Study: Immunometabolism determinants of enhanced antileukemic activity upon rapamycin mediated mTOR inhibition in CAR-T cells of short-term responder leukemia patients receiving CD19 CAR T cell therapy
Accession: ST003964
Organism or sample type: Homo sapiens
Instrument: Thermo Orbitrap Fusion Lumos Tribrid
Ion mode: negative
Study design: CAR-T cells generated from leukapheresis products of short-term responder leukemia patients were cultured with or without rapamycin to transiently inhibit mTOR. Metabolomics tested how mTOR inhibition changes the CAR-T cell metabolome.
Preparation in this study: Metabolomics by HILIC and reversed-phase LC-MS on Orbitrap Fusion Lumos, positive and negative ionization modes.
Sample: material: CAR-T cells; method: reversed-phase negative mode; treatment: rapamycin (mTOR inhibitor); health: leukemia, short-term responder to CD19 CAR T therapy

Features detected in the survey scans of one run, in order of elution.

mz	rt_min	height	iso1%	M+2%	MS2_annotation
653.1401	1.69	8.7e5	26	7
488.9990	1.69	8.2e5	24	-
306.0767	1.70	1.1e7	11	4
174.0408	1.70	1.9e6	7	-
328.0586	1.70	1.0e6	12	3
358.9881	1.70	9.6e5	23	-
362.0508	1.71	6.1e6	10	2
231.9676	1.71	3.1e6	4	-
243.9680	1.71	1.8e6	10	2
233.9468	1.71	1.3e6	5	-
201.0381	1.71	1.2e6	12	-
347.0399	1.72	1.0e6	13	-
157.0119	1.72	8.0e5	4	-
294.9698	1.78	1.6e6	8	14
283.9331	1.78	9.1e5	-	-
496.9204	1.78	7.2e5	28	8
195.0448	1.79	1.1e8	7	2
444.0089	1.79	7.9e6	17	5
293.9621	1.79	6.6e6	-	-
413.0795	1.79	4.0e6	13	5
194.0396	1.79	3.1e6	-	-
114.0277	1.79	2.4e6	6	-
188.9803	1.79	2.2e6	-	-
113.0214	1.79	2.0e6	6	7
465.9907	1.79	1.5e6	20	5
456.0095	1.79	8.3e5	22	5
191.0204	1.81	2.8e6	7	1	Citric acid, C6H8O7 [M-H]-
112.9804	1.90	7.4e5	-	-
112.9854	1.93	1.5e8	2	-
226.9785	1.93	6.9e6	5	1
248.9604	1.93	2.7e6	4	-
507.8756	1.93	2.2e6	10	2
411.8936	1.93	1.2e6	9	-
439.8885	1.93	8.5e5	9	3
402.8988	1.93	7.6e5	10	8
128.0353	2.00	1.4e7	6	1	C5H6NO3-
272.9578	2.00	7.1e5	5	-
606.0749	2.06	2.1e6	-	-
145.9308	2.06	9.9e5	2	-
235.9261	2.08	5.2e6	4	2
611.1448	2.08	3.3e6	25	10
198.9363	2.08	1.4e6	-	-
565.0478	2.08	1.0e6	17	6	Uridine diphosphate glucose, C15H24N2O17P2 [M-H]-
207.9312	2.09	1.5e6	-	-
225.8974	2.10	8.9e5	3	31
190.9286	2.11	7.5e5	-	-
265.9668	2.18	2.5e6	-	-
305.0235	2.21	8.8e5	11	6
121.0442	2.22	7.8e7	5	1
296.0077	2.22	6.9e6	-	-
265.0781	2.22	5.9e6	10	2
220.9695	2.22	2.0e6	8	-
440.0417	2.22	1.1e6	16	4
120.0387	2.23	1.5e6	-	-
297.0147	2.23	1.3e6	6	39
239.9437	2.23	7.4e5	10	32
281.8860	2.25	1.6e6	-	-
283.8830	2.25	1.5e6	5	31
245.9093	2.26	1.1e6	-	-
225.8974	2.43	8.4e5	3	32
235.9261	2.47	4.9e6	-	-
145.9309	2.47	9.6e5	4	-
207.9311	2.53	1.4e6	3	-
190.9285	2.79	8.1e5	-	-
145.9309	2.87	8.3e5	-	-
267.0734	3.10	1.4e6	11	1
112.9857	3.48	1.9e6	-	-
112.9857	3.79	1.9e6	-	-
116.9286	4.36	1.9e6	-	-
112.9857	4.54	1.9e6	-	-
116.9285	5.13	1.6e6	-	-
112.9856	5.22	2.0e6	-	-
165.0751	5.23	4.9e6	9	-
716.2334	5.24	2.2e6	38	8
596.1569	5.24	1.3e6	28	6
430.0746	5.24	1.3e6	-	-
431.0814	5.24	1.3e6	17	21
319.0133	5.24	1.2e6	14	2
550.1512	5.24	1.2e6	42	10
439.0902	5.24	7.6e5	24	7
476.0798	5.24	7.5e5	23	4
233.0625	5.28	1.7e6	-	-
112.9857	5.48	1.9e6	-	-
116.9286	5.75	1.4e6	-	-
112.9857	5.81	1.9e6	-	-
112.9857	6.21	2.0e6	-	-
112.9857	6.36	2.0e6	-	-
112.9857	6.43	1.9e6	-	-
116.9286	6.49	1.2e6	-	-
190.9285	6.49	7.4e5	-	-
112.9857	6.50	1.9e6	-	-
112.9857	6.81	2.0e6	-	-	C2F3O2-
112.9857	6.93	1.9e6	-	-	C2F3O2-
116.9286	7.04	1.2e6	-	-
116.9286	7.17	1.1e6	-	-
112.9857	7.43	1.9e6	-	-	C2F3O2-
112.9857	7.60	1.9e6	-	-	C2F3O2-
116.9286	7.73	1.1e6	-	-
112.9857	7.75	1.9e6	-	-
112.9857	7.82	1.9e6	-	-
112.9857	7.86	1.9e6	-	-
116.9286	7.86	9.4e5	-	-
116.9286	8.26	9.2e5	-	-
112.9857	8.51	2.0e6	-	-	C2F3O2-
198.9364	8.76	2.5e6	-	-
112.9856	8.76	2.1e6	-	-	C2F3O2-
116.9286	8.76	9.6e5	-	-
180.9735	8.76	8.4e5	-	-
112.9856	8.92	1.9e6	-	-
116.9286	8.93	8.7e5	-	-
112.9856	8.97	2.1e6	-	-
116.9286	9.02	9.2e5	-	-
112.9857	9.09	2.1e6	-	-
174.9561	9.10	9.3e5	-	-
151.0707	9.12	1.1e6	-	-
150.0681	9.16	3.3e6	-	-
116.9285	9.18	9.4e5	-	-
371.1590	9.18	7.1e5	7	5
106.0775	9.19	8.2e6	-	-
151.0704	9.20	2.2e8	0	1
150.0684	9.20	1.0e7	-	-
173.0526	9.20	8.6e6	-	-
356.0605	9.20	5.5e6	-	-
325.1309	9.20	5.3e6	-	-
347.1129	9.20	3.5e6	-	-
365.0760	9.20	2.4e6	7	8
357.0682	9.20	1.6e6	-	-
341.0959	9.20	1.3e6	-	-
530.1205	9.20	1.2e6	6	3
379.0502	9.20	7.6e5	4	18
552.1027	9.20	7.3e5	35	6
219.0582	9.21	1.2e6	-	-
387.0581	9.21	8.9e5	7	8
369.0947	9.22	1.1e6	-	-
311.9126	9.23	7.9e5	-	-
275.9356	9.23	7.7e5	-	-
250.9956	9.23	7.4e5	4	15
295.9932	9.24	1.2e6	4	-
116.9286	9.24	9.9e5	-	-
259.0034	9.24	9.1e5	-	-
241.0404	9.25	7.6e5	-	-
198.9364	9.36	1.9e6	-	-
180.9735	9.37	7.4e5	-	-
116.9286	9.55	1.0e6	-	-
112.9856	9.57	2.2e6	-	-
112.9856	9.75	2.2e6	-	-
116.9285	9.75	1.0e6	-	-
116.9286	9.80	1.2e6	-	-
112.9856	9.84	2.2e6	-	-
112.9856	9.89	2.2e6	-	-
116.9285	9.89	1.2e6	-	-
112.9856	9.97	2.2e6	-	-	C2F3O2-
116.9285	9.97	1.2e6	-	-
190.9285	9.97	7.4e5	-	-
116.9285	10.01	1.2e6	-	-
116.9285	10.06	1.3e6	-	-
178.0510	10.06	9.4e5	11	-
165.0193	10.11	9.0e5	9	-
112.9856	10.18	2.4e6	-	-	C2F3O2-
116.9285	10.18	1.4e6	-	-
207.9311	10.18	7.3e5	-	-
112.9856	10.22	2.4e6	-	-	C2F3O2-
116.9285	10.23	1.4e6	-	-
112.9856	10.36	2.4e6	-	-	C2F3O2-
116.9285	10.37	1.5e6	-	-
165.0751	10.46	7.1e5	9	-
116.9285	10.47	1.6e6	-	-
112.9856	10.49	2.6e6	-	-	C2F3O2-
235.9261	10.58	3.2e6	-	-
112.9856	10.58	2.9e6	-	-	C2F3O2-
116.9285	10.58	1.8e6	-	-
173.0819	10.67	2.1e6	9	-	Suberic acid, C8H14O4 [M-H]-
112.9856	10.73	3.2e6	-	-	C2F3O2-
116.9285	10.90	1.9e6	-	-
261.1342	10.95	1.1e6	13	-	C12H21O6-
171.0663	10.96	4.0e6	9	-	C8H11O4-
127.0765	10.96	9.6e5	7	-	C7H11O2-
116.9285	11.05	2.1e6	-	-
112.9856	11.06	3.1e6	-	-	C2F3O2-
112.9856	11.14	3.2e6	-	-	C2F3O2-
116.9285	11.15	2.2e6	-	-
187.0976	11.17	5.5e6	10	-	C9H15O4-
116.9285	11.29	2.2e6	-	-
227.0926	11.35	1.0e6	11	-	C11H15O5-
174.9561	11.40	1.0e6	-	-
214.1448	11.40	9.0e5	12	-	C11H20NO3-
226.9949	11.43	7.1e5	-	-	C5H2F7O2-
228.9939	11.53	9.1e5	-	-	C4H3F6O4-
112.9856	11.56	3.6e6	-	-	C2F3O2-
116.9285	11.60	2.5e6	-	-
201.1132	11.63	3.8e6	12	-	C10H17O4-
116.9285	11.63	2.7e6	-	-
112.9856	11.73	3.2e6	-	-	C2F3O2-
299.1864	11.79	8.8e5	17	-	C16H27O5-
228.1605	11.82	3.6e6	13	-
112.9856	11.83	3.1e6	-	-	C2F3O2-
116.9286	11.85	3.1e6	-	-
241.0105	11.85	8.7e5	-	-	C6H4F7O2-
112.9856	11.89	3.3e6	-	-	C2F3O2-
116.9285	11.93	3.1e6	-	-
